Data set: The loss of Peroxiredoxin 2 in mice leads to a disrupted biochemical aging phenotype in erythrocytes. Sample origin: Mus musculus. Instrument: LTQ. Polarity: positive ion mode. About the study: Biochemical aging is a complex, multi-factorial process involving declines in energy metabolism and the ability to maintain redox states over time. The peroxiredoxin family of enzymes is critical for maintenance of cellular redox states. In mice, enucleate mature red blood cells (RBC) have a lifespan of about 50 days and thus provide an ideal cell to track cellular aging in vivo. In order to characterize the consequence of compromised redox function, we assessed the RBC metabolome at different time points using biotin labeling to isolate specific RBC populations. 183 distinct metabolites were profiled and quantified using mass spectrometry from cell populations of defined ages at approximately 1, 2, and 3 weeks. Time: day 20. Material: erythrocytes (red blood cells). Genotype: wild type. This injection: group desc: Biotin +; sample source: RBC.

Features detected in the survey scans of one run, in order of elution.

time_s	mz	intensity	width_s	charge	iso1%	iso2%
291	566.3	4.4e4	2	-	-	-
291	559.5	4.3e4	2	-	-	-
291	563.9	3.8e4	2	-	-	-
291	570.9	2.6e4	3	-	-	-
291	965.5	2.4e4	2	-	-	-
291	250.2	2.3e4	4	-	-	-
291	757.4	1.2e4	6	-	-	-
291	786.4	6.2e4	2	-	-	-
291	655.8	6.1e4	3	-	-	-
291	570.2	5.5e4	3	-	-	-
291	656.6	4.8e4	4	-	-	-
291	982.5	4.6e4	1	-	-	-
291	793.1	4.6e4	2	-	-	-
291	578.2	4.4e4	2	1	56	-
291	808.3	4.1e4	1	1	62	-
291	804.5	2.4e4	3	-	-	-
291	585.6	2.3e4	4	-	-	-
291	346.3	1.9e4	6	-	-	-
292	678.7	5.6e4	2	-	-	-
292	828.8	5.3e4	1	-	-	-
292	811.0	5.2e4	2	-	-	-
292	591.7	5.0e4	2	-	-	-
292	812.2	5.0e4	3	1	51	-
292	693.5	4.9e4	2	-	-	-
292	841.7	4.6e4	1	1	42	-
292	837.4	4.1e4	2	-	-	-
292	687.8	3.9e4	4	-	-	-
292	572.0	3.0e4	3	-	-	-
292	526.2	3.0e4	2	-	-	-
292	826.0	1.7e4	3	-	-	-
292	850.5	5.2e4	3	-	-	-
292	718.3	5.1e4	2	-	-	-
292	715.3	4.9e4	3	1	63	-
292	411.6	4.2e4	4	-	-	-
292	858.7	3.7e4	2	-	-	-
292	859.8	3.6e4	2	-	-	-
292	604.4	2.4e4	4	-	-	-
292	702.7	2.0e4	2	-	-	-
292	459.2	1.9e4	2	-	-	-
292	351.1	1.0e4	3	-	-	-
292	376.2	7.6e3	3	-	-	-
293	725.6	6.0e4	2	-	-	-
293	710.7	4.5e4	4	-	-	-
293	503.4	3.1e4	2	-	-	-
293	722.8	2.9e4	2	-	-	-
293	590.3	2.6e4	3	-	-	-
293	634.4	1.8e4	2	-	-	-
293	729.9	1.7e4	4	-	-	-
293	752.2	1.3e4	2	-	-	-
293	154.3	1.1e4	5	-	-	-
293	501.4	9.5e3	3	-	-	-
293	366.0	7.2e3	5	-	-	-
293	637.1	4.7e4	2	-	-	-
293	650.9	2.4e4	1	-	-	-
293	762.6	1.8e4	1	-	-	-
293	738.2	1.5e4	3	-	-	-
293	453.4	1.4e4	6	-	-	-
293	105.1	1.1e4	8	-	-	-
293	743.1	1.3e4	2	-	-	-
293	463.2	7.2e3	4	-	-	-
294	423.2	2.7e4	2	1	46	-
294	478.2	8.6e3	4	-	-	-
294	156.2	8.0e3	5	-	-	-
294	343.3	3.2e4	2	-	-	-
294	134.3	1.3e4	9	-	-	-
294	725.2	1.2e4	2	-	-	-
294	374.1	7.7e3	4	-	-	-
295	129.1	5.1e4	95	-	-	-
295	409.2	4.1e4	2	-	-	-
295	342.3	2.2e4	3	-	-	-
295	139.2	1.2e4	19	-	-	-
295	255.2	4.4e4	3	-	-	-
295	247.2	2.9e4	3	-	-	-
295	284.2	2.5e4	3	-	-	-
295	308.2	1.8e4	14	-	-	-
295	128.3	9.4e3	18	-	-	-
295	661.5	7.4e3	9	-	-	-
295	172.3	5.6e4	9	-	-	-
295	194.3	2.6e4	9	-	-	-
295	651.3	1.5e4	2	-	-	-
295	665.6	1.2e4	3	-	-	-
295	719.8	9.7e3	4	-	-	-
295	678.1	9.5e3	4	-	-	-
295	488.3	8.8e3	5	-	-	-
295	537.1	8.8e3	3	-	-	-
295	126.2	7.7e3	11	-	-	-
295	117.2	7.2e3	7	-	-	-
295	860.0	6.7e3	2	-	-	-
296	503.3	4.0e4	3	1	37	-
296	262.0	3.5e4	3	-	-	-
296	267.2	3.2e4	4	-	-	-
296	636.6	2.5e4	2	-	-	-
296	810.3	2.1e4	5	-	-	-
296	526.2	1.8e4	2	-	-	-
296	608.4	1.5e4	2	-	-	-
296	648.6	1.0e4	1	-	-	-
296	627.5	9.9e3	3	-	-	-
296	669.1	8.4e3	3	-	-	-
296	465.1	7.4e3	3	-	-	-
296	573.5	6.8e3	5	-	-	-
296	498.2	6.3e4	3	1	27	-
296	547.4	5.9e4	2	1	36	11
296	332.0	4.1e4	2	-	-	-
296	659.4	1.5e4	3	-	-	-
296	643.2	1.1e4	2	-	-	-
296	650.6	1.1e4	2	-	-	-
296	490.3	9.5e3	5	-	-	-
296	624.5	8.8e3	4	-	-	-
296	628.5	7.6e3	3	-	-	-
296	438.3	7.2e3	5	-	-	-
297	399.3	5.8e4	2	1	35	-
297	586.3	5.0e4	3	1	32	-
297	591.4	4.3e4	2	1	28	-
297	403.1	4.1e4	2	-	-	-
297	386.2	1.8e4	6	-	-	-
297	525.1	1.4e4	3	-	-	-
297	709.5	9.1e3	2	-	-	-
297	685.3	6.5e3	4	-	-	-
297	512.1	6.2e3	3	-	-	-
297	683.2	6.0e3	4	-	-	-
297	244.2	5.3e4	2	-	-	-
297	412.0	3.5e4	7	-	-	-
297	630.3	2.5e4	4	1	42	-
297	436.1	1.9e4	6	-	-	-
297	635.3	1.9e4	6	-	-	-
297	572.3	1.1e4	2	-	-	-
297	613.1	8.1e3	6	-	-	-
297	540.3	6.7e3	6	-	-	-
297	571.2	6.6e3	5	-	-	-
298	518.2	2.3e4	2	-	-	-
298	444.2	1.8e4	3	-	-	-
298	374.4	1.3e4	3	-	-	-
298	616.2	1.2e4	3	-	-	-
298	449.2	1.0e4	6	-	-	-
298	618.0	6.6e3	3	-	-	-
298	344.9	5.3e4	3	-	-	-
298	329.2	4.3e4	7	-	-	-
298	352.2	3.2e4	2	-	-	-
298	389.2	3.0e4	2	-	-	-
298	452.3	2.4e4	2	-	-	-
298	353.4	2.4e4	5	-	-	-
298	388.3	2.2e4	3	-	-	-
298	351.2	2.0e4	2	-	-	-
298	467.1	8.2e3	8	-	-	-
298	807.1	1.0e4	3	-	-	-
298	510.9	8.2e3	7	-	-	-
298	495.3	8.1e3	5	-	-	-
299	435.2	2.9e4	5	-	-	-
299	468.1	1.0e4	7	-	-	-
299	708.4	8.7e3	3	-	-	-
299	948.1	8.3e3	3	-	-	-
299	545.2	7.2e3	7	-	-	-
299	615.0	6.6e3	3	-	-	-
299	565.7	6.5e3	3	-	-	-
299	580.1	6.2e3	4	-	-	-
299	141.2	1.0e4	13	-	-	-
299	607.3	8.4e3	2	-	-	-
299	744.6	7.6e3	6	-	-	-
299	552.4	7.3e3	4	-	-	-
300	576.2	3.2e4	3	-	-	-
300	505.4	2.0e4	3	1	51	-
300	522.2	1.2e4	6	-	-	-
300	507.3	9.8e3	4	-	-	-
300	590.1	8.3e3	3	-	-	-
300	500.3	2.4e4	3	1	25	-
300	706.3	1.9e4	2	1	46	-
300	711.3	1.5e4	2	-	-	-
300	113.2	1.5e4	12	-	-	-
300	523.1	1.3e4	3	-	-	-
300	527.3	1.1e4	2	-	-	-
300	626.9	1.0e4	4	-	-	-
300	140.2	8.9e3	12	-	-	-
300	659.1	6.9e3	5	-	-	-
300	121.2	6.6e3	5	-	-	-
301	320.2	3.0e4	2	-	-	-
301	328.1	2.9e4	3	-	-	-
301	242.2	2.4e4	8	-	-	-
301	607.6	1.3e4	4	-	-	-
301	676.3	1.3e4	4	-	-	-
301	144.2	8.6e3	14	-	-	-
301	565.3	6.4e3	6	-	-	-
301	512.3	3.0e4	2	1	34	-
301	517.3	2.2e4	2	-	-	-
301	805.6	1.5e4	4	-	-	-
301	549.4	1.2e4	5	-	-	-
301	673.3	1.1e4	3	-	-	-
301	466.2	1.0e4	6	-	-	-
301	804.8	9.7e3	7	-	-	-
301	464.1	9.7e3	5	-	-	-
301	809.4	8.7e3	3	-	-	-
301	550.5	8.2e3	3	-	-	-
301	628.4	7.6e3	3	-	-	-
301	167.0	5.0e4	97	-	-	-
301	437.2	4.0e4	1	1	35	-
301	342.1	3.0e4	5	-	-	-
301	429.2	1.0e4	8	-	-	-
301	617.3	8.1e3	3	-	-	-
301	430.2	6.9e3	7	-	-	-
302	333.5	4.3e4	2	-	-	-
302	436.5	1.7e4	6	-	-	-
302	369.2	1.2e4	8	-	-	-
302	530.2	9.8e3	6	-	-	-
302	473.2	8.5e3	7	-	-	-
302	639.3	8.1e3	6	-	-	-
302	670.4	7.7e3	5	-	-	-
302	610.4	6.3e3	3	-	-	-
302	316.2	6.2e4	3	-	-	-
302	646.5	1.2e4	4	-	-	-
302	832.4	1.0e4	5	-	-	-
302	380.1	9.7e3	6	-	-	-
302	665.0	9.2e3	5	-	-	-
302	619.7	7.6e3	3	-	-	-
302	728.3	6.4e3	5	-	-	-
302	751.5	6.3e3	4	-	-	-
303	326.4	5.3e4	2	-	-	-
303	528.2	2.8e4	2	-	-	-
303	637.9	1.3e4	4	-	-	-
303	715.9	1.2e4	1	-	-	-
303	603.0	8.9e3	3	-	-	-
303	675.7	8.3e3	3	-	-	-
303	690.3	3.6e4	3	-	-	-
303	649.4	3.2e4	2	1	54	-
303	409.1	2.6e4	4	-	-	-
303	350.3	2.2e4	5	-	-	-
303	693.5	1.6e4	5	-	-	-
303	514.2	1.4e4	8	-	-	-
303	546.4	9.6e3	4	-	-	-
303	511.5	9.5e3	5	-	-	-
303	672.6	9.4e3	3	-	-	-
303	122.3	9.2e3	13	-	-	-
303	509.5	8.9e3	11	-	-	-
303	721.4	7.8e3	3	-	-	-
303	538.2	6.6e3	8	-	-	-
303	579.1	6.4e3	7	-	-	-
304	605.4	5.6e4	2	1	35	-
304	556.2	4.7e4	2	-	-	-
304	435.5	4.5e4	4	-	-	-
304	561.3	4.3e4	2	-	-	-
304	600.3	3.7e4	2	1	57	-
304	263.2	3.1e4	4	-	-	-
304	644.2	2.9e4	2	1	51	-
304	688.3	2.5e4	3	-	-	-
304	312.2	1.8e4	7	-	-	-
304	524.9	1.3e4	9	-	-	-
304	504.5	1.2e4	3	-	-	-
304	726.2	1.1e4	3	-	-	-
304	732.2	1.1e4	4	-	-	-
304	510.6	1.1e4	6	-	-	-
304	621.5	7.7e3	9	-	-	-
304	815.7	7.0e3	3	-	-	-
304	214.2	4.2e4	2	-	-	-
304	835.2	3.4e4	3	-	-	-
304	686.2	3.1e4	2	1	62	-
304	662.4	2.7e4	2	-	-	-
304	859.6	2.4e4	2	-	-	-
304	469.2	9.5e3	8	-	-	-
304	626.2	9.2e3	5	-	-	-
304	472.1	8.7e3	5	-	-	-
304	590.3	1.5e4	3	-	-	-
304	520.2	9.9e3	10	1	52	-
304	523.5	9.2e3	3	-	-	-
304	647.3	8.9e3	4	-	-	-
304	491.4	6.6e3	11	-	-	-
305	237.2	5.4e4	3	-	-	-
305	221.2	2.6e4	7	-	-	-
305	720.2	2.2e4	3	-	-	-
305	695.6	1.9e4	2	-	-	-
305	717.5	1.6e4	4	-	-	-
305	656.5	1.2e4	2	-	-	-
305	752.4	9.5e3	5	-	-	-
305	699.7	9.4e3	3	-	-	-
305	602.3	9.4e3	2	-	-	-
305	574.5	6.2e3	3	-	-	-
305	286.1	6.2e4	2	-	-	-
305	424.4	5.5e4	2	1	41	-
305	287.1	2.3e4	2	-	-	-
305	238.2	1.9e4	6	-	-	-
305	449.5	1.7e4	2	-	-	-
305	718.2	1.3e4	4	1	69	-
305	763.9	1.2e4	4	-	-	-
305	705.6	1.2e4	5	-	-	-
305	736.9	1.1e4	5	-	-	-
305	537.2	1.0e4	2	-	-	-
305	580.2	7.7e3	2	-	-	-
306	412.4	3.2e4	4	-	-	-
306	378.2	3.0e4	3	-	-	-
306	853.5	2.8e4	2	-	-	-
306	544.0	2.4e4	2	-	-	-
306	830.9	1.8e4	6	-	-	-
306	502.2	1.7e4	4	-	-	-
306	488.2	1.4e4	2	-	-	-
306	692.4	9.5e3	5	-	-	-
306	904.1	6.3e3	4	-	-	-
306	854.8	5.6e4	2	1	32	14
306	460.2	4.6e4	2	1	39	-
306	832.0	2.8e4	3	-	-	-
306	563.5	2.8e4	2	1	43	-
306	614.1	2.6e4	8	-	-	-
306	408.4	2.4e4	14	-	-	-
306	754.5	2.0e4	2	-	-	-
306	809.9	1.7e4	4	-	-	-
306	529.3	1.1e4	6	-	-	-
306	515.3	1.1e4	8	-	-	-
306	588.4	1.0e4	7	-	-	-
306	874.1	9.5e3	4	-	-	-
306	742.6	9.4e3	7	-	-	-
306	627.4	9.2e3	6	-	-	-
306	813.3	4.8e4	2	1	72	-
306	165.0	4.6e4	22	-	-	-
306	585.9	3.1e4	2	-	-	-
306	558.2	2.8e4	3	1	55	-
306	858.3	2.4e4	3	-	-	-
306	853.9	2.2e4	3	-	-	-
306	353.3	2.1e4	5	-	-	-
306	613.3	1.5e4	5	-	-	-
306	575.4	1.4e4	4	-	-	-
306	569.9	1.0e4	5	-	-	-
306	518.1	9.6e3	3	-	-	-
306	808.8	7.2e3	3	-	-	-
306	725.2	6.7e3	6	-	-	-
307	442.3	3.8e4	11	-	-	-
307	620.4	1.3e4	4	-	-	-
307	698.7	1.1e4	2	-	-	-
307	483.4	1.0e4	6	-	-	-
307	860.4	8.5e3	9	-	-	-
307	743.1	7.4e3	3	-	-	-
307	507.3	6.9e3	6	-	-	-
307	330.1	6.3e4	5	-	-	-
307	440.2	6.0e4	3	-	-	-
307	477.9	4.5e4	5	-	-	-
307	423.3	4.5e4	2	-	-	-
307	834.7	4.3e4	4	-	-	-
307	273.2	3.3e4	11	-	-	-
307	459.1	3.0e4	2	-	-	-
307	312.3	2.6e4	4	-	-	-
307	448.2	2.3e4	6	-	-	-
307	553.1	1.8e4	3	-	-	-
307	570.3	1.4e4	5	-	-	-
307	723.8	1.0e4	4	-	-	-
307	581.6	7.1e3	3	-	-	-
307	358.5	5.5e4	2	-	-	-
307	415.3	4.8e4	2	-	-	-
307	421.2	4.4e4	2	-	-	-
307	834.2	3.2e4	4	-	-	-
307	310.2	2.8e4	4	-	-	-
307	658.3	2.4e4	5	-	-	-
307	458.2	2.0e4	2	-	-	-
307	601.3	1.3e4	4	-	-	-
307	756.6	1.2e4	5	-	-	-
307	689.5	1.1e4	9	-	-	-
307	807.9	1.0e4	2	-	-	-
307	604.3	9.1e3	7	-	-	-
308	298.3	4.2e4	2	-	-	-
308	414.4	3.4e4	4	-	-	-
308	408.2	3.0e4	4	-	-	-
308	406.2	2.2e4	4	-	-	-
308	586.8	2.1e4	5	-	-	-
308	704.4	1.8e4	4	-	-	-
308	380.2	1.6e4	4	-	-	-
308	405.4	1.6e4	3	-	-	-
308	707.5	1.4e4	4	-	-	-
308	462.2	1.4e4	8	-	-	-
308	733.4	1.2e4	4	-	-	-
308	769.2	9.6e3	3	-	-	-
308	522.3	7.8e3	5	-	-	-
308	741.4	7.7e3	2	-	-	-
308	511.8	6.2e4	2	-	-	-
308	430.4	5.8e4	2	-	-	-
308	272.1	5.3e4	3	-	-	-
308	388.3	4.9e4	3	-	-	-
308	436.0	4.6e4	7	-	-	-
308	679.3	4.4e4	3	1	45	-
308	453.3	3.7e4	3	-	-	-
308	663.3	2.5e4	4	-	-	-
308	533.3	2.3e4	6	-	-	-
308	657.2	2.0e4	4	-	-	-
308	534.2	1.8e4	4	-	-	-
308	684.3	1.8e4	5	-	-	-
308	860.1	1.7e4	5	-	-	-
308	829.9	1.4e4	3	-	-	-
308	482.3	1.4e4	12	-	-	-
309	258.1	5.4e4	3	-	-	-
309	306.1	5.1e4	2	-	-	-
309	436.4	3.1e4	3	-	-	-
309	345.1	2.7e4	3	-	-	-
309	455.0	2.7e4	10	-	-	-
309	305.2	2.7e4	4	-	-	-
309	619.5	2.6e4	2	-	-	-
309	373.2	2.6e4	5	-	-	-
309	450.2	2.4e4	4	-	-	-
309	661.2	2.2e4	2	-	-	-
309	483.9	2.2e4	3	-	-	-
309	406.6	2.2e4	4	-	-	-
309	296.2	1.9e4	4	-	-	-
309	753.6	1.4e4	4	-	-	-
309	490.3	1.4e4	5	-	-	-
309	713.6	1.2e4	4	-	-	-
309	630.7	1.1e4	4	-	-	-
309	491.4	1.0e4	2	-	-	-
309	567.3	7.3e3	5	-	-	-
